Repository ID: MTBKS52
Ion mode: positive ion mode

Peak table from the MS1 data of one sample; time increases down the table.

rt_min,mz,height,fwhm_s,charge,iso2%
12.88,108.958,1.0e1,5,-,-
12.89,154.966,1.9e1,4,-,-
12.89,125.962,1.8e1,2,-,-
12.89,517.359,1.3e1,3,-,-
12.89,169.977,8.7e0,6,-,-
12.90,385.286,4.7e1,8,-,-
12.90,241.887,3.4e1,7,-,-
12.90,128.949,2.3e1,7,-,-
12.90,115.960,2.8e1,6,-,-
12.92,110.016,3.3e1,43,-,-
12.92,509.287,2.5e1,5,-,-
12.92,101.008,1.5e1,2,-,-
12.92,130.962,9.1e0,4,-,-
12.93,509.271,2.0e1,8,-,-
12.93,101.510,8.1e0,4,-,-
12.94,149.949,8.1e0,4,-,-
12.95,338.276,3.0e1,6,-,-
12.95,100.007,1.7e1,4,-,-
12.95,491.269,1.6e1,5,-,-
12.95,114.017,9.1e0,4,-,-
12.95,113.961,3.3e1,17,-,-
12.97,284.911,1.4e1,11,-,-
12.97,256.905,1.1e1,4,-,-
12.97,130.956,8.1e0,5,-,-
12.98,241.884,2.5e1,3,-,-
12.98,157.995,7.7e0,4,-,-
12.99,141.953,3.9e1,4,1,-
12.99,128.952,1.6e1,11,-,-
12.99,839.473,8.1e0,5,-,-
13.01,112.514,3.3e1,17,-,-
13.01,142.987,2.0e1,11,-,-
13.01,184.982,5.6e1,16,-,-
13.01,138.974,1.9e1,5,-,-
13.01,100.011,1.6e1,6,-,-
13.01,144.977,1.4e1,8,-,-
13.01,245.873,1.2e1,6,-,-
13.02,473.340,1.9e1,5,-,-
13.02,124.960,8.1e0,9,-,-
13.06,140.992,3.6e1,4,-,-
13.07,385.287,2.2e1,5,-,-
13.08,341.262,3.7e1,17,-,-
13.08,115.963,3.2e1,26,-,-
13.08,342.270,8.0e0,6,-,-
13.11,147.946,8.8e0,3,-,-
13.11,112.973,8.1e0,6,-,-
13.12,186.968,3.9e1,14,-,-
13.12,154.970,2.2e1,3,-,-
13.12,140.996,3.3e1,5,-,-
13.13,128.948,1.8e1,10,-,-
13.14,165.984,2.3e1,34,-,-
13.14,101.067,2.1e1,6,-,-
13.15,117.959,1.2e1,4,-,-
13.17,113.012,3.5e1,25,-,-
13.17,117.954,1.7e1,10,-,-
13.19,113.964,2.7e1,7,-,-
13.21,113.960,3.4e1,3,-,-
13.21,154.970,2.5e1,8,-,-
13.21,101.506,1.4e1,12,-,-
13.22,142.990,1.9e1,6,-,-
13.22,101.006,1.1e1,7,-,-
13.22,313.915,1.1e1,3,-,-
13.23,113.009,2.5e1,3,-,-
13.23,141.952,3.4e1,3,-,-
13.23,125.964,1.2e1,9,-,-
13.24,140.996,3.5e1,4,-,-
13.24,337.267,2.3e1,6,-,-
13.25,101.963,8.0e0,7,-,-
13.26,114.014,8.1e0,9,-,-
13.27,243.883,3.8e1,12,-,-
13.27,101.070,2.0e1,12,-,-
13.27,109.514,1.1e1,3,-,-
13.27,526.417,1.0e1,3,-,-
13.28,112.958,9.1e0,4,-,-
13.28,143.070,9.1e0,4,-,-
13.28,158.963,3.5e1,10,-,-
13.28,337.271,3.0e1,9,-,-
13.29,169.972,9.6e0,5,-,-
13.30,337.262,2.1e1,8,-,-
13.30,108.958,8.2e0,3,-,-
13.32,101.503,1.3e1,8,-,-
13.33,157.083,1.9e1,9,-,-
13.34,113.961,2.9e1,6,-,-
13.34,138.975,1.6e1,8,-,-
13.34,128.952,1.4e1,11,-,-
13.34,457.223,1.0e1,5,-,-
13.34,144.981,1.3e1,6,-,-
13.34,124.959,9.1e0,6,-,-
13.35,165.989,1.8e1,5,-,-
13.35,245.878,1.8e1,15,-,-
13.36,111.517,5.3e1,40,-,-
13.36,140.994,3.5e1,7,-,-
13.37,114.011,1.2e1,7,-,-
13.38,117.960,1.2e1,5,-,-
13.38,101.966,1.1e1,5,-,-
13.38,101.007,1.1e1,5,-,-
13.39,143.958,6.5e1,19,-,-
13.39,112.517,3.2e1,9,-,-
13.42,182.962,5.0e1,21,-,-
13.44,101.069,1.8e1,6,-,-
13.45,124.955,8.5e0,6,-,-
13.45,115.964,3.1e1,15,-,-
13.48,100.009,2.0e1,28,-,-
13.49,337.274,1.6e1,7,-,-
13.50,100.006,1.3e1,5,-,-
13.52,241.883,2.8e1,6,-,-
13.52,443.326,2.0e1,7,-,-
13.52,578.195,1.3e1,4,-,-
13.53,570.459,8.1e0,4,-,-
13.54,141.980,3.7e1,5,-,-
13.55,466.253,2.6e1,8,-,-
13.55,154.967,2.0e1,4,-,-
13.55,128.948,1.2e1,10,-,-
13.55,101.006,1.1e1,8,-,-
13.56,537.173,2.1e1,5,-,-
13.56,337.266,1.9e1,7,-,-
13.56,491.286,1.6e1,7,-,-
13.56,112.515,3.2e1,14,-,-
13.56,448.259,2.0e1,5,-,-
13.56,290.604,2.0e1,7,-,-
13.56,527.230,1.2e1,6,-,-
13.57,111.520,4.9e1,12,-,-
13.57,483.262,3.9e1,6,-,-
13.57,141.952,3.3e1,3,-,-
13.58,141.958,3.2e1,6,-,-
13.58,302.980,2.8e1,8,-,-
13.58,113.962,2.5e1,12,-,-
13.59,539.181,6.0e1,7,-,-
13.59,541.182,3.2e1,5,-,-
13.59,223.986,2.5e1,5,-,-
13.59,124.957,1.1e1,6,-,-
13.60,539.189,5.6e1,9,-,-
13.60,158.959,2.5e1,6,-,-
13.60,101.070,1.8e1,8,-,-
13.60,508.472,1.0e1,5,-,-
13.61,466.261,1.8e1,4,-,-
13.61,100.959,1.1e1,5,-,-
13.62,145.950,2.5e1,5,-,-
13.62,284.904,1.4e1,4,-,-
13.63,117.957,1.4e1,14,-,-
13.64,448.252,1.4e1,4,-,-
13.64,552.540,8.1e0,6,-,-
13.66,186.975,3.5e1,5,-,-
13.66,165.982,2.4e1,3,-,-
13.67,137.958,1.4e1,4,-,-
13.67,114.017,1.2e1,4,-,-
13.68,113.013,3.3e1,42,-,-
13.68,241.881,2.4e1,6,-,-
13.69,182.961,4.6e1,22,-,-
13.69,443.330,2.3e1,6,-,-
13.69,154.968,1.8e1,5,-,-
13.71,142.985,2.1e1,7,-,-
13.71,464.436,1.1e1,4,-,-
13.72,125.962,1.3e1,7,-,-
13.73,184.981,6.4e1,7,-,-
13.73,138.977,1.3e1,4,-,-
13.74,110.016,2.5e1,3,-,-
13.74,101.067,1.7e1,3,-,-
13.74,101.506,1.2e1,11,-,-
13.74,596.602,9.1e0,5,-,-
13.75,178.989,1.1e1,5,-,-
13.75,568.569,8.1e0,4,-,-
13.76,143.959,6.9e1,23,-,-
13.76,113.964,2.0e1,4,-,-
13.76,195.982,9.0e0,5,-,-
13.77,538.529,9.1e0,4,-,-
13.77,141.955,2.7e1,5,-,-
13.77,140.955,1.3e1,7,-,-
13.79,158.958,2.7e1,4,-,-
13.79,562.531,1.1e1,6,-,-
13.79,564.555,8.5e0,5,-,-
13.79,476.424,8.1e0,5,-,-
13.80,438.390,1.0e1,4,-,-
13.80,286.904,9.1e0,6,-,-
13.80,577.550,8.8e0,5,-,-
13.80,566.541,8.1e0,6,-,-
13.81,610.597,9.1e0,3,-,-
13.82,137.964,1.4e1,13,-,-
13.83,244.874,8.1e0,4,-,-
13.85,473.339,2.1e1,4,-,-
13.85,117.961,2.0e1,6,-,-
13.85,113.964,1.9e1,9,-,-
13.85,663.452,1.3e1,4,-,-
13.85,125.969,1.1e1,6,-,-
13.86,145.949,2.7e1,14,-,-
13.86,157.084,2.0e1,11,-,-
13.86,526.518,1.0e1,3,-,-
13.86,531.389,1.0e1,4,-,-
13.87,154.965,2.1e1,11,-,-
13.87,751.513,1.7e1,7,-,-
13.87,284.908,1.6e1,5,-,-
13.88,429.316,2.8e1,4,-,-
13.88,110.016,2.5e1,24,-,-
13.88,100.010,2.4e1,46,-,-
13.88,138.977,1.7e1,4,-,-
13.88,165.983,2.3e1,7,-,-
13.88,562.517,9.1e0,4,-,-
13.89,223.987,3.4e1,15,-,-
13.89,142.989,1.8e1,6,-,-
13.90,115.963,2.8e1,36,-,-
13.91,141.981,4.3e1,7,-,-
